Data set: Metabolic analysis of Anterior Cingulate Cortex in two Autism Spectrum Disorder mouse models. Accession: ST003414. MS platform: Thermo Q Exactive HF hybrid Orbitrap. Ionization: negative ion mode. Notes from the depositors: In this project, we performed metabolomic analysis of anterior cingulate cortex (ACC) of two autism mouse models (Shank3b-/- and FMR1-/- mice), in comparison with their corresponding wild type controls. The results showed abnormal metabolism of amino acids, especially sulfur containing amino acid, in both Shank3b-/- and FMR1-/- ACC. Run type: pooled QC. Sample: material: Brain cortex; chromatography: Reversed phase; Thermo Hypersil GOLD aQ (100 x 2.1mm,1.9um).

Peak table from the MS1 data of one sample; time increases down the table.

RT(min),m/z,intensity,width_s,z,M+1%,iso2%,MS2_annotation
12.42,931.4288,3.4e5,3,-,-,-,
12.46,514.2855,6.2e5,4,1,31,4,
13.73,521.3717,8.0e5,3,1,38,9,
13.78,654.4223,4.0e5,5,1,36,8,
13.78,746.5161,3.9e5,59,-,-,-,
13.98,500.2353,7.9e5,4,-,-,-,
13.98,501.2386,4.4e5,4,1,11,5,
14.01,669.4581,3.4e5,5,1,41,-,
14.08,645.3285,3.6e5,3,1,42,-,
14.14,840.5779,3.9e6,57,1,51,-,
14.18,890.5952,4.4e5,59,-,-,-,PC 40:7; C48H82NO8P [M+CH3COO]-
14.20,666.0616,1.7e6,7,1,47,14,
14.24,842.5861,5.9e5,56,-,-,-,
14.24,526.3165,6.4e5,5,1,26,5,
14.26,541.1795,5.1e5,3,1,34,-,
14.29,585.2054,3.0e5,4,1,40,12,
14.31,619.2900,8.4e6,4,1,33,8,
14.31,529.3061,3.6e6,3,1,28,4,C24H49O10S-
14.31,832.5160,3.1e5,35,-,-,-,
14.32,726.5466,5.7e5,36,1,47,14,
14.32,844.6103,5.2e5,46,-,-,-,PC 36:2; C44H84NO8P [M+CH3COO]-
14.34,573.3326,2.3e6,3,1,30,6,
14.34,790.5632,1.2e6,54,1,46,-,
14.34,865.5052,7.8e5,23,-,-,-,
14.34,617.3589,1.5e6,4,1,30,6,
14.34,864.5787,3.3e5,49,1,54,-,
14.36,661.3856,8.4e5,4,1,37,11,
14.36,705.4115,5.6e5,4,1,35,11,
14.38,531.2742,1.9e6,4,1,29,5,LPG 20:4; C26H45O9P [M-H]-
14.38,673.3592,5.1e5,4,1,42,14,
14.38,749.4384,3.4e5,5,1,40,-,
14.38,725.3631,3.2e5,6,1,54,23,
14.38,651.3777,3.3e5,4,1,41,-,
14.38,641.3549,3.1e5,4,1,34,-,
14.39,866.5101,4.3e5,23,-,-,-,
14.40,549.4024,3.1e6,4,1,42,10,
14.40,552.3319,2.6e6,6,1,28,5,
14.40,643.2905,1.1e6,4,1,37,8,
14.40,507.2743,3.2e5,4,-,-,-,
14.42,883.5370,1.4e6,29,1,51,18,PI 38:5; C47H81O13P [M-H]-
14.42,850.4725,7.6e5,8,1,49,20,
14.42,658.4196,6.4e5,4,1,37,-,
14.42,563.4176,3.9e5,4,1,47,-,
14.42,894.4622,3.4e5,9,1,47,17,
14.43,524.2787,7.0e7,6,1,30,6,
14.43,619.2897,2.3e7,4,1,31,8,
14.43,568.5205,4.6e5,5,-,-,-,
14.43,924.4569,4.2e5,5,1,63,32,
14.43,625.1840,3.4e5,6,1,64,-,
14.43,641.2192,3.2e5,6,1,42,-,
14.43,623.4173,3.0e5,4,-,-,-,
14.45,568.2685,7.3e7,5,1,31,7,
14.45,555.2736,9.9e6,5,1,33,7,LPG 22:6; C28H45O9P [M-H]-
14.45,685.2090,2.9e6,6,1,47,15,
14.45,510.1630,2.3e6,4,1,36,8,
14.45,684.2104,1.6e6,6,-,-,-,
14.45,590.2513,1.4e6,6,1,29,7,
14.45,606.2822,6.6e5,6,1,33,12,
14.45,624.2078,6.4e5,6,1,40,-,
14.45,668.1941,5.5e5,5,1,43,28,
14.45,599.4175,4.6e5,5,1,53,-,
14.45,524.0678,4.2e5,4,-,-,-,
14.47,846.6242,3.9e5,37,1,50,21,
14.47,695.3128,3.0e5,4,1,37,-,
14.48,500.2791,1.7e7,5,1,44,8,
14.48,626.3474,1.4e7,5,1,35,8,
14.48,531.2738,3.9e6,4,1,30,6,
14.48,544.2691,2.0e6,5,1,28,-,C26H44NO9P [M-H]-
14.48,552.3104,1.2e6,5,1,30,6,C29H47NO7P-
14.48,582.2824,4.2e5,5,1,27,-,
14.48,600.2045,3.3e5,5,1,35,-,
14.48,1001.5660,3.3e5,4,-,-,-,
14.50,819.5974,7.1e5,37,-,-,-,
14.50,612.3320,4.9e5,5,1,38,-,LPC 22:6; C30H50NO7P [M+HCOO]-
14.51,868.6903,3.4e5,26,-,-,-,
14.51,528.3105,1.8e6,6,1,29,5,
14.53,602.3474,1.6e7,6,1,34,7,
14.53,507.2738,8.8e5,4,1,25,-,
14.53,588.3320,6.1e5,6,1,33,6,LPC 20:4; C28H50NO7P [M+HCOO]-
14.53,792.5763,3.6e5,45,-,-,-,
14.56,796.5531,8.9e5,4,1,54,-,
14.56,919.4881,3.0e5,32,-,-,-,
14.58,575.4180,7.9e6,5,1,41,11,
14.58,578.3483,2.6e6,5,1,30,6,
14.58,589.4337,8.4e5,5,1,39,11,
14.58,748.5297,7.2e5,14,1,51,18,
14.58,504.3108,3.0e5,5,1,26,-,C25H47NO7P-
14.59,917.4813,3.8e6,30,2,100,-,
14.59,670.3958,7.5e5,5,1,37,9,
14.59,526.2953,7.4e5,5,1,31,-,LPE 22:5; C27H46NO7P [M-H]-
14.59,619.4467,2.9e5,6,1,49,-,
14.61,653.3035,3.6e5,4,1,32,-,
14.61,841.5091,3.0e5,19,1,43,-,
14.63,540.3319,3.6e5,6,1,28,-,
14.64,554.3472,1.0e7,6,1,29,6,
14.64,834.5329,1.4e6,6,1,49,-,
14.64,689.4239,1.0e6,5,1,48,14,
14.64,701.3541,7.4e5,5,1,37,-,
14.64,741.4286,5.4e5,5,1,60,29,
14.64,679.4088,4.6e5,5,1,40,18,
14.64,701.3909,3.8e5,5,1,56,-,
14.64,706.4597,3.4e5,5,-,-,-,
14.64,766.3745,2.9e5,5,1,63,38,
14.66,649.4332,5.0e7,5,1,49,16,C37H61O9-
14.66,822.5678,5.7e6,5,1,51,-,
14.66,677.4566,5.6e6,4,1,48,11,
14.66,693.4414,4.6e6,5,1,47,15,
14.66,655.4747,4.4e6,4,1,49,13,
14.66,663.4495,3.9e6,5,1,49,16,
14.66,875.6464,2.2e6,5,1,70,30,
14.66,953.6240,1.5e6,5,1,70,39,
14.66,707.4571,1.3e6,6,1,48,18,
14.66,692.4449,1.1e6,5,-,-,-,
14.66,747.4700,9.5e5,5,1,48,-,
14.66,503.1960,8.6e5,5,-,-,-,
14.66,504.1946,8.6e5,6,1,48,-,
14.66,721.4742,7.4e5,4,1,63,-,
14.66,772.4153,6.0e5,4,1,63,34,
14.66,771.4167,5.4e5,4,-,-,-,
14.66,665.3955,4.1e5,8,1,56,33,
14.66,746.4732,3.7e5,5,-,-,-,
14.66,799.4526,3.6e5,5,1,63,-,
14.66,705.4077,3.3e5,4,-,-,-,
14.67,571.2897,1.5e7,5,1,28,6,LPI 16:0; C25H49O12P [M-H]-
14.67,772.5303,2.5e6,20,-,-,-,C45H76NO7P [M-H]-
14.67,739.3963,6.0e5,8,1,57,29,
14.67,738.3965,5.3e5,6,-,-,-,
14.67,748.4153,4.0e5,4,1,74,23,
14.69,653.4574,4.1e6,4,1,45,-,
14.69,631.4746,2.1e6,3,1,48,-,
14.69,992.6362,1.0e6,4,1,77,40,
14.69,502.2950,7.1e5,6,1,27,-,LPE 20:3; C25H46NO7P [M-H]-
14.69,991.6361,6.9e5,3,-,-,-,
14.69,563.4179,6.6e5,8,1,35,13,
14.69,783.4020,4.7e5,6,1,65,50,
14.69,753.4116,3.8e5,7,1,52,34,
14.69,809.3293,3.4e5,7,1,62,40,
14.69,782.4052,3.2e5,7,-,-,-,
14.70,625.4331,5.9e7,5,1,46,15,C35H61O9-
14.70,669.4413,2.8e6,5,1,47,16,
14.70,683.4569,1.1e6,6,1,43,15,
14.70,522.2213,1.0e6,7,-,-,-,
14.70,523.2182,1.0e6,7,1,46,23,
14.70,668.4446,6.2e5,5,-,-,-,
14.70,723.4710,5.9e5,6,1,46,14,
14.70,552.2946,5.4e5,5,1,24,-,
14.70,521.2246,4.8e5,7,-,-,-,
14.70,566.2286,3.9e5,8,-,-,-,
14.70,567.2256,3.3e5,8,1,48,-,
14.70,505.1379,3.2e5,7,1,41,-,
14.72,629.4565,1.0e7,5,1,46,-,
14.72,607.4738,3.9e6,5,1,47,10,
14.72,773.5337,1.3e6,20,1,30,-,
14.72,724.4163,1.2e6,6,1,59,28,
14.72,723.4170,1.2e6,7,-,-,-,
14.72,690.3973,8.3e5,5,1,55,-,
14.72,778.5024,6.3e5,4,1,51,17,
14.72,914.6156,5.0e5,4,1,47,19,
14.72,928.6308,4.6e5,5,-,-,-,
14.72,697.4314,4.0e5,6,1,47,-,
14.72,536.2369,3.3e5,7,-,-,-,
14.72,537.2343,3.1e5,8,1,50,-,
14.72,645.4298,3.0e5,4,-,-,-,
14.72,740.4413,2.9e5,6,-,-,-,
14.74,639.4493,7.1e6,6,1,46,15,
14.74,851.6460,3.5e6,6,1,64,29,
14.74,968.6359,3.2e6,5,1,80,39,
14.74,929.6245,2.3e6,6,1,70,36,
14.74,722.5148,2.3e6,16,1,43,12,C41H74NO7P [M-H]-
14.74,967.6358,2.1e6,5,-,-,-,
14.74,697.4734,8.9e5,7,1,55,20,
14.74,955.6799,6.9e5,5,1,62,-,
14.74,775.4517,5.3e5,6,1,61,28,
14.74,848.5834,5.3e5,5,1,54,-,C48H83NO9P-
14.74,684.4111,3.4e5,7,-,-,-,
14.74,700.3689,3.2e5,6,-,-,-,
14.75,798.5663,3.1e7,4,1,49,14,
14.75,824.5831,3.0e6,4,1,49,15,
14.75,601.4337,2.2e6,6,1,42,14,
14.75,570.2851,9.3e5,7,-,-,-,
14.75,944.6383,6.4e5,5,1,71,35,
14.75,943.6381,6.4e5,6,-,-,-,
14.75,947.6108,4.1e5,5,1,50,-,
14.75,557.2894,3.0e5,6,1,26,-,
14.77,615.4492,2.7e6,5,1,50,15,
14.77,605.4565,1.2e6,5,1,49,-,
14.77,604.3632,6.0e5,9,1,38,-,
14.77,905.6245,4.4e5,5,1,55,25,
14.77,673.4731,3.0e5,6,-,-,-,
14.78,554.3467,9.8e7,6,1,29,6,
14.78,774.5668,1.5e7,4,1,46,13,
14.78,540.3318,3.5e6,6,1,27,6,
14.78,626.2782,1.1e6,6,1,40,11,
14.78,827.6462,8.4e5,5,1,67,35,
14.78,530.3020,8.1e5,6,1,27,36,
14.78,727.3692,7.3e5,6,1,33,-,
14.78,554.1098,6.4e5,6,1,28,-,
14.78,554.5953,4.3e5,6,-,-,-,
14.78,664.3849,4.2e5,10,-,-,-,
14.78,856.5708,2.9e5,5,1,47,-,
